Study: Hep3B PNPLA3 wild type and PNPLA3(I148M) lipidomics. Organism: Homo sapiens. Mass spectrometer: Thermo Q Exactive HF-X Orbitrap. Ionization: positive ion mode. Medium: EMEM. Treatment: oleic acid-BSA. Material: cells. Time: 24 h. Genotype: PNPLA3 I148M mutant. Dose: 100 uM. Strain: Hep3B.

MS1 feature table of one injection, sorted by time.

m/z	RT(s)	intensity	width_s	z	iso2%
681.581	870	1.5e6	5	-	-
1598.207	870	1.0e6	11	-	-
772.619	870	8.9e5	10	-	-
1637.228	870	7.9e5	6	-	-
1172.764	872	1.2e6	5	-	-
1610.209	872	1.2e6	12	1	-
789.024	872	1.1e6	11	-	-
1579.230	872	9.4e5	8	-	-
800.108	872	8.7e5	11	-	-
827.634	872	7.8e5	11	-	-
859.671	872	6.4e5	18	-	-
716.553	872	8.3e5	14	-	-
788.434	872	7.6e5	4	-	-
848.616	874	3.9e6	9	1	21
832.654	874	2.3e6	22	-	-
878.586	874	1.6e6	13	-	-
565.566	876	4.8e6	20	1	-
811.099	876	8.8e5	13	-	-
766.573	876	6.2e5	10	-	-
227.070	877	1.4e6	221	-	-
828.574	877	1.0e6	12	-	-
890.663	877	9.7e5	21	-	-
986.886	877	7.1e5	127	-	-
946.572	877	7.0e5	21	-	-
805.634	877	6.9e5	7	1	-
872.567	877	6.7e5	14	-	-
615.487	878	7.8e5	294	-	-
859.250	878	6.7e5	7	1	55
782.652	878	2.5e6	7	1	24
753.613	878	1.0e6	39	-	-
764.640	878	9.8e5	4	1	-
820.591	878	6.1e5	11	-	-
799.603	879	3.8e6	13	-	-
662.572	879	2.7e6	11	1	-
804.633	879	1.2e6	7	-	-
1120.769	879	9.7e5	7	1	-
655.564	879	9.2e5	7	1	-
839.635	880	1.8e6	18	-	-
1584.189	880	8.2e5	6	1	-
807.635	881	4.6e6	13	1	-
1328.878	881	1.8e6	6	1	42
1333.832	881	1.5e6	6	1	25
1481.150	881	7.7e5	10	1	72
879.588	881	6.6e5	15	-	-
798.598	882	7.8e6	10	-	-
1311.851	882	3.8e6	6	1	37
339.289	882	1.3e6	5	-	-
688.587	883	8.5e6	7	1	13
693.543	883	3.3e6	6	1	17
712.587	883	2.4e6	7	1	-
667.527	883	1.4e6	10	-	-
671.561	883	1.3e6	6	1	-
989.733	883	1.3e6	11	-	-
717.543	883	9.9e5	5	-	-
718.541	883	8.5e5	12	-	-
659.512	883	6.5e5	26	-	-
389.305	883	6.4e5	6	-	-
733.517	883	6.1e5	7	-	-
782.567	884	2.3e6	34	-	-
709.517	884	2.0e6	6	1	19
1124.765	884	8.0e5	6	1	-
842.654	885	1.4e6	25	-	-
706.537	886	9.6e5	39	-	-
602.548	887	7.5e5	8	-	-
809.587	887	7.2e5	36	-	-
988.730	887	2.2e6	10	-	-
788.661	887	1.9e6	11	-	-
580.566	887	8.0e5	8	1	-
862.629	887	7.9e5	20	-	-
562.556	887	6.6e5	12	-	-
686.573	888	5.3e6	5	1	-
691.527	888	3.1e6	6	1	-
746.656	888	1.7e6	23	1	-
707.499	888	1.6e6	6	1	-
734.606	888	8.9e5	25	-	-
341.305	888	8.0e5	7	1	-
271.151	889	6.7e5	25	-	-
729.661	890	1.7e6	24	1	18
1027.913	890	1.0e6	23	-	-
783.571	890	9.7e5	35	-	-
480.514	890	9.6e5	7	1	-
725.687	890	6.5e5	26	1	-
745.656	891	3.5e6	25	-	-
776.617	891	3.3e6	18	-	-
781.583	891	9.7e5	6	-	-
1005.856	892	1.3e6	22	1	-
1175.813	892	1.0e6	7	1	36
723.602	893	3.8e6	23	1	14
654.580	893	8.3e5	7	1	-
614.587	893	7.2e5	7	1	-
780.591	893	6.2e5	9	-	-
1151.814	894	8.8e6	6	1	26
1156.770	894	4.9e6	7	1	28
1116.777	894	2.2e6	7	1	30
630.618	894	2.1e6	7	1	12
707.605	894	1.7e6	23	1	-
777.620	894	1.5e6	19	1	-
632.598	894	7.6e5	13	1	-
648.628	894	7.2e5	8	1	-
760.619	894	7.1e5	16	-	-
709.517	895	3.2e6	6	1	17
831.695	895	1.7e6	15	1	-
1028.917	895	7.5e5	24	1	-
693.543	895	8.0e6	6	1	13
671.561	895	2.4e6	6	1	12
1390.111	896	9.3e5	5	1	40
761.651	898	3.5e6	16	1	-
741.614	898	2.9e6	7	1	16
1416.127	898	1.6e6	5	1	41
796.666	898	1.3e6	7	1	-
800.618	898	7.2e5	10	-	-
697.577	899	6.1e6	7	1	-
415.320	899	2.0e6	8	1	-
794.567	899	1.1e6	8	1	-
679.567	899	8.5e5	7	1	-
760.629	899	6.2e5	7	-	-
828.692	900	1.6e6	7	-	-
1484.920	900	1.1e6	7	1	39
631.566	900	9.2e5	9	1	-
822.637	901	2.6e6	16	1	18
821.651	901	2.3e6	9	-	-
1314.081	901	1.6e6	5	1	40
764.640	901	1.0e6	16	-	-
1354.894	901	8.2e5	7	1	47
738.625	901	6.5e5	15	-	-
1288.066	901	6.2e5	4	-	-
804.590	902	8.8e6	7	1	16
1337.867	902	1.5e6	7	1	45
1160.002	903	1.4e6	5	1	39
285.242	903	8.3e5	5	-	-
275.277	903	6.2e5	49	-	-
1186.018	904	7.8e6	6	1	36
591.496	904	6.5e6	6	1	7
607.470	904	1.8e6	6	1	-
848.615	904	9.3e5	6	1	-
1201.993	904	7.7e5	5	1	-
829.682	904	7.3e5	7	-	-
1149.799	904	6.7e5	6	-	-
1281.839	905	3.0e6	6	1	29
1150.785	905	1.4e6	7	1	60
1228.007	905	1.4e6	6	1	51
551.503	905	5.6e6	6	1	9
1181.063	905	4.7e6	5	1	29
680.481	905	2.0e6	18	-	-
1090.761	905	1.5e6	6	1	-
685.498	905	9.0e5	5	1	-
595.529	906	5.8e6	6	1	11
679.481	906	1.5e6	7	-	-
688.587	907	4.0e6	7	1	13
1125.799	907	3.6e6	7	1	27
1130.753	907	2.0e6	7	1	34
604.601	907	1.2e6	7	1	-
1254.024	907	1.1e6	10	1	-
608.148	907	6.6e5	5	-	-
663.453	908	4.2e6	18	1	-
214.461	908	1.2e6	6	-	-
367.321	908	1.1e6	17	-	-
723.511	908	1.1e6	15	-	-
676.588	908	9.1e5	7	1	-
681.483	908	9.0e5	23	-	-
337.469	908	7.8e5	8	-	-
214.463	909	1.1e6	20	-	-
688.521	909	8.2e5	113	-	-
756.589	909	6.9e5	9	-	-
1301.021	910	7.2e5	8	1	-
265.253	911	4.1e6	8	1	-
247.242	911	1.3e6	7	1	-
638.279	911	8.0e5	4	-	-
711.514	912	1.3e6	7	1	-
689.521	912	9.3e5	8	-	-
705.497	913	2.7e6	8	1	-
526.431	913	1.9e6	350	-	-
633.879	913	1.8e6	7	-	-
643.316	913	1.6e6	9	-	-
694.598	913	1.1e6	10	1	-
704.557	913	1.1e6	7	1	-
644.329	913	7.9e5	7	-	-
634.873	913	7.4e5	7	-	-
972.734	914	7.2e6	6	1	23
646.549	914	3.6e6	5	1	-
1283.112	914	3.0e6	5	1	42
361.273	914	2.7e6	5	1	-
1280.040	914	1.8e6	8	1	62
627.533	914	1.5e6	4	-	-
287.237	914	1.2e6	6	-	-
668.617	914	1.1e6	49	-	-
630.619	914	7.1e5	5	-	-
770.651	914	6.3e5	11	-	-
269.226	914	6.2e5	4	-	-
798.600	915	6.1e6	7	1	17
714.603	915	2.1e6	6	1	-
824.615	915	7.1e6	6	1	18
683.501	915	5.1e6	5	1	18
730.574	915	4.5e6	7	1	8
1288.065	915	3.7e6	5	1	42
552.571	915	2.7e6	6	1	-
846.637	915	2.7e6	14	1	-
807.608	915	8.1e5	7	-	-
826.679	916	4.0e6	6	1	13
828.648	916	2.5e6	23	1	16
